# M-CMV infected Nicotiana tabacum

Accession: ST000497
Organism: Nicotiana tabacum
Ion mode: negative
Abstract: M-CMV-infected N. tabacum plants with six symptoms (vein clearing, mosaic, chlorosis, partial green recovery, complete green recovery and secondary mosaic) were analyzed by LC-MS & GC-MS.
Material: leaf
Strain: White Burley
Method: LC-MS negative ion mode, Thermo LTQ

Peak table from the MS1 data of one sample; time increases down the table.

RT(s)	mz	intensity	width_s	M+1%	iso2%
360	868.3	6.1e3	25	-	-
360	397.0	1.3e4	16	-	-
360	865.6	8.2e3	3	-	-
361	880.1	5.3e4	12	50	-
361	879.4	1.6e4	5	-	-
361	405.5	7.5e3	20	-	-
362	866.2	1.7e4	13	-	-
363	837.6	8.9e4	4	47	18
363	417.5	1.2e4	48	-	-
364	879.1	6.3e3	5	-	-
364	835.3	1.1e4	13	53	-
365	833.3	1.5e5	14	-	-
365	560.7	1.8e4	23	47	-
365	802.5	1.2e4	18	-	-
365	353.1	9.8e3	17	-	-
365	459.6	1.3e4	49	41	-
365	671.6	9.4e3	14	45	-
366	831.2	4.7e4	7	-	-
366	652.7	1.1e4	18	-	-
366	776.9	1.1e4	5	-	-
366	885.6	8.0e3	8	-	-
366	746.6	1.9e4	6	53	-
366	788.5	1.8e4	16	-	-
366	518.6	1.7e4	47	51	-
366	803.5	9.4e3	13	-	-
366	794.7	6.2e3	16	-	-
366	699.7	6.0e3	7	-	-
367	834.3	4.0e4	15	-	-
367	736.7	8.5e3	5	-	-
367	559.6	3.5e4	48	-	-
367	817.7	2.7e4	10	-	-
367	832.2	3.5e5	14	-	-
368	311.4	1.4e4	2	26	-
368	698.6	1.2e4	7	-	-
370	517.6	3.6e4	24	-	-
370	166.1	1.3e4	63	-	-
370	659.1	1.2e4	7	-	-
370	750.7	8.9e3	9	52	-
370	865.9	6.2e3	4	-	-
371	790.7	2.6e4	5	-	-
